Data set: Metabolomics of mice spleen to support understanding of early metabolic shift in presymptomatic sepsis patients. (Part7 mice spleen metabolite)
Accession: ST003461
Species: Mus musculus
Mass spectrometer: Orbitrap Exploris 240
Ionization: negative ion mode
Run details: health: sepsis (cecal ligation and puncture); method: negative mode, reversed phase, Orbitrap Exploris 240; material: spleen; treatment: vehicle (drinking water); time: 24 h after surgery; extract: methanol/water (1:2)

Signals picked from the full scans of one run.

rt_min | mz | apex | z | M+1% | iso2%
0.03 | 336.821 | 8.2e4 | - | - | -
0.04 | 133.906 | 7.3e4 | - | - | -
0.09 | 159.897 | 6.1e4 | - | - | -
0.10 | 201.889 | 1.9e5 | - | - | -
0.10 | 163.847 | 1.2e5 | - | - | -
0.10 | 203.886 | 1.1e5 | - | - | -
0.11 | 207.837 | 3.0e5 | - | - | -
0.11 | 205.840 | 2.9e5 | - | - | -
0.11 | 161.850 | 1.2e5 | - | - | -
0.11 | 209.834 | 1.0e5 | - | - | -
0.11 | 157.899 | 1.0e5 | - | - | -
0.12 | 169.925 | 1.2e5 | - | - | -
0.13 | 349.829 | 7.7e4 | - | - | -
0.13 | 234.924 | 7.2e4 | - | - | -
0.13 | 238.875 | 6.2e4 | - | - | -
0.15 | 167.928 | 3.6e5 | - | - | -
0.18 | 188.933 | 8.6e4 | - | - | -
0.18 | 466.817 | 7.4e4 | - | - | -
0.19 | 465.787 | 1.9e5 | - | - | -
0.19 | 274.859 | 9.5e4 | - | - | -
0.19 | 131.952 | 6.0e4 | - | - | -
0.20 | 134.988 | 2.9e5 | - | - | -
0.20 | 656.715 | 2.7e5 | 1 | 25 | 10
0.20 | 348.859 | 2.5e5 | - | - | -
0.20 | 498.785 | 8.3e4 | - | - | -
0.20 | 232.931 | 8.2e4 | - | - | -
0.20 | 184.957 | 8.2e4 | - | - | -
0.20 | 145.941 | 7.8e4 | - | - | -
0.20 | 138.860 | 7.7e4 | - | - | -
0.20 | 654.720 | 7.7e4 | 1 | 30 | -
0.22 | 98.907 | 4.2e5 | - | - | -
0.22 | 326.830 | 2.5e5 | 1 | 10 | 29
0.22 | 136.910 | 2.4e5 | - | - | -
0.22 | 511.793 | 2.0e5 | 1 | 29 | -
0.22 | 308.864 | 1.9e5 | - | - | -
0.22 | 144.943 | 1.5e5 | - | - | -
0.22 | 494.790 | 1.5e5 | 1 | 23 | 42
0.22 | 100.905 | 1.4e5 | - | - | -
0.22 | 349.868 | 9.9e4 | - | - | -
0.22 | 330.888 | 9.6e4 | - | - | -
0.22 | 482.790 | 9.2e4 | 1 | 30 | 57
0.22 | 362.875 | 8.9e4 | 1 | 31 | -
0.22 | 453.786 | 8.5e4 | - | - | -
0.22 | 554.720 | 8.4e4 | 1 | 21 | 64
0.22 | 298.835 | 8.3e4 | - | - | -
0.22 | 138.907 | 7.5e4 | - | - | -
0.22 | 148.919 | 7.0e4 | - | - | -
0.22 | 210.885 | 6.8e4 | - | - | -
0.22 | 262.858 | 6.7e4 | - | - | -
0.22 | 334.880 | 6.0e4 | - | - | -
0.22 | 189.932 | 5.7e4 | - | - | -
0.22 | 408.789 | 5.6e4 | - | - | -
0.22 | 100.953 | 5.5e4 | - | - | -
0.22 | 321.872 | 5.4e4 | - | - | -
0.22 | 163.929 | 5.3e4 | - | - | -
0.23 | 180.900 | 3.2e5 | - | - | -
0.23 | 307.856 | 2.1e5 | - | - | -
0.23 | 461.795 | 1.3e5 | - | - | -
0.23 | 182.897 | 1.0e5 | - | - | -
0.23 | 611.717 | 8.8e4 | 1 | 27 | -
0.23 | 121.913 | 8.2e4 | - | - | -
0.23 | 416.797 | 8.2e4 | - | - | -
0.23 | 334.864 | 7.6e4 | - | - | -
0.23 | 466.792 | 7.5e4 | - | - | -
0.23 | 335.862 | 7.0e4 | - | - | -
0.23 | 100.904 | 6.3e4 | - | - | -
0.23 | 207.919 | 5.8e4 | - | - | -
0.23 | 92.920 | 5.6e4 | - | - | -
0.23 | 342.871 | 5.2e4 | - | - | -
0.26 | 234.761 | 1.6e5 | - | - | -
0.26 | 159.869 | 1.2e5 | - | - | -
0.26 | 159.887 | 7.1e4 | - | - | -
0.27 | 230.766 | 1.1e5 | - | - | -
0.27 | 128.878 | 7.7e4 | - | - | -
0.27 | 236.759 | 5.3e4 | - | - | -
0.31 | 178.880 | 6.8e4 | - | - | -
0.31 | 142.947 | 5.4e4 | - | - | -
0.32 | 232.764 | 2.1e5 | - | - | -
0.36 | 112.986 | 3.8e5 | - | - | -
0.36 | 346.865 | 5.8e4 | - | - | -
0.45 | 117.936 | 5.5e4 | - | - | -
0.47 | 123.902 | 1.6e5 | - | - | -
0.50 | 315.864 | 1.1e5 | - | - | -
0.51 | 98.907 | 1.1e5 | - | - | -
0.53 | 112.986 | 4.4e5 | - | - | -
0.53 | 463.794 | 1.2e5 | - | - | -
0.54 | 116.928 | 2.0e5 | - | - | -
0.66 | 352.853 | 7.5e4 | - | - | -
0.70 | 161.850 | 1.9e5 | - | - | -
0.70 | 129.936 | 1.8e5 | - | - | -
0.70 | 123.878 | 9.9e4 | - | - | -
0.70 | 85.947 | 6.1e4 | - | - | -
0.73 | 116.928 | 2.0e5 | - | - | -
0.75 | 219.845 | 1.7e5 | - | - | -
0.84 | 102.934 | 9.3e4 | - | - | -
0.85 | 123.902 | 2.0e5 | - | - | -
0.85 | 129.867 | 1.5e5 | - | - | -
0.85 | 165.844 | 6.2e4 | - | - | -
0.85 | 228.846 | 5.8e4 | - | - | -
0.88 | 207.837 | 4.6e5 | 1 | 4 | 36
0.88 | 205.840 | 4.4e5 | - | - | -
0.88 | 116.929 | 2.1e5 | - | - | -
0.88 | 163.847 | 2.0e5 | - | - | -
0.88 | 238.875 | 1.3e5 | - | - | -
0.88 | 213.873 | 1.1e5 | - | - | -
0.88 | 293.885 | 8.4e4 | - | - | -
0.88 | 252.916 | 7.8e4 | - | - | -
0.88 | 173.926 | 7.3e4 | - | - | -
0.88 | 145.881 | 6.8e4 | - | - | -
0.88 | 117.936 | 5.3e4 | - | - | -
0.88 | 171.879 | 5.2e4 | - | - | -
0.88 | 283.856 | 5.1e4 | - | - | -
0.89 | 187.874 | 2.1e5 | - | - | -
0.89 | 219.863 | 2.1e5 | - | - | -
0.89 | 189.871 | 1.6e5 | - | - | -
0.89 | 148.879 | 1.2e5 | - | - | -
0.89 | 143.884 | 1.2e5 | - | - | -
0.89 | 221.842 | 1.1e5 | - | - | -
0.89 | 265.890 | 9.2e4 | - | - | -
0.89 | 303.913 | 8.7e4 | - | - | -
0.89 | 197.808 | 7.4e4 | - | - | -
0.89 | 195.811 | 5.7e4 | - | - | -
0.89 | 158.908 | 5.6e4 | - | - | -
0.90 | 163.941 | 3.6e5 | - | - | -
0.90 | 199.899 | 2.7e5 | - | - | -
0.90 | 153.913 | 2.2e5 | - | - | -
0.90 | 123.902 | 2.0e5 | - | - | -
0.90 | 231.871 | 1.1e5 | - | - | -
0.90 | 155.910 | 7.0e4 | - | - | -
0.90 | 195.907 | 5.2e4 | - | - | -
0.91 | 162.839 | 3.8e5 | - | - | -
0.91 | 160.842 | 3.6e5 | - | - | -
0.91 | 170.941 | 3.5e5 | - | - | -
0.91 | 239.903 | 3.5e5 | - | - | -
0.91 | 229.874 | 3.3e5 | - | - | -
0.91 | 344.866 | 3.1e5 | 1 | 16 | -
0.91 | 136.910 | 3.0e5 | - | - | -
0.91 | 126.881 | 2.7e5 | - | - | -
0.91 | 170.871 | 2.5e5 | - | - | -
0.91 | 233.931 | 2.3e5 | - | - | -
0.91 | 128.878 | 2.1e5 | - | - | -
0.91 | 154.947 | 2.0e5 | - | - | -
0.91 | 143.935 | 1.8e5 | - | - | -
0.91 | 172.868 | 1.6e5 | - | - | -
0.91 | 196.941 | 1.4e5 | - | - | -
0.91 | 257.914 | 1.3e5 | - | - | -
0.91 | 162.983 | 1.2e5 | - | - | -
0.91 | 197.940 | 1.2e5 | - | - | -
0.91 | 187.861 | 1.2e5 | - | - | -
0.91 | 164.836 | 1.1e5 | - | - | -
0.91 | 138.907 | 1.1e5 | - | - | -
0.91 | 200.933 | 9.9e4 | - | - | -
0.91 | 197.890 | 9.7e4 | - | - | -
0.91 | 199.936 | 8.6e4 | - | - | -
0.91 | 153.900 | 8.3e4 | - | - | -
0.91 | 163.929 | 8.2e4 | - | - | -
0.91 | 215.926 | 8.1e4 | - | - | -
0.91 | 210.885 | 7.6e4 | - | - | -
0.91 | 92.920 | 7.5e4 | - | - | -
0.91 | 103.920 | 6.8e4 | - | - | -
0.91 | 212.882 | 6.3e4 | - | - | -
0.91 | 275.880 | 6.0e4 | - | - | -
0.91 | 151.897 | 5.2e4 | - | - | -
0.93 | 334.838 | 1.3e5 | 1 | 18 | 50
0.93 | 326.830 | 1.2e5 | - | - | -
0.93 | 183.848 | 9.6e4 | - | - | -
0.93 | 189.858 | 8.4e4 | - | - | -
0.93 | 308.864 | 8.3e4 | - | - | -
0.93 | 125.899 | 6.5e4 | - | - | -
0.93 | 136.902 | 5.6e4 | - | - | -
0.94 | 223.902 | 1.7e5 | - | - | -
0.94 | 91.912 | 1.1e5 | - | - | -
0.94 | 169.907 | 8.2e4 | - | - | -
0.95 | 275.919 | 8.1e4 | - | - | -
0.95 | 258.916 | 7.0e4 | - | - | -
0.95 | 161.926 | 7.0e4 | - | - | -
0.95 | 334.864 | 5.8e4 | - | - | -
0.96 | 134.988 | 4.0e5 | - | - | -
0.96 | 133.907 | 1.5e5 | - | - | -
0.96 | 150.983 | 1.0e5 | - | - | -
0.96 | 248.887 | 7.6e4 | - | - | -
0.96 | 193.877 | 7.2e4 | - | - | -
0.96 | 205.936 | 7.1e4 | - | - | -
0.96 | 185.845 | 6.1e4 | - | - | -
0.96 | 285.909 | 6.0e4 | - | - | -
0.96 | 228.960 | 5.9e4 | - | - | -
0.96 | 149.887 | 5.7e4 | - | - | -
0.96 | 138.860 | 5.7e4 | - | - | -
0.96 | 238.858 | 5.5e4 | - | - | -
0.97 | 246.965 | 1.1e5 | - | - | -
0.98 | 256.955 | 1.8e5 | - | - | -
0.98 | 210.950 | 7.0e4 | - | - | -
0.99 | 220.909 | 7.0e4 | - | - | -
0.99 | 597.151 | 5.4e4 | - | - | -
1.00 | 294.880 | 2.6e5 | 1 | 18 | 41
1.01 | 102.949 | 4.1e5 | 1 | 3 | -
1.01 | 402.917 | 3.6e5 | 1 | 34 | 26
1.01 | 304.871 | 3.3e5 | 1 | 20 | 52
1.01 | 131.984 | 3.2e5 | - | - | -
1.01 | 302.874 | 2.9e5 | - | - | -
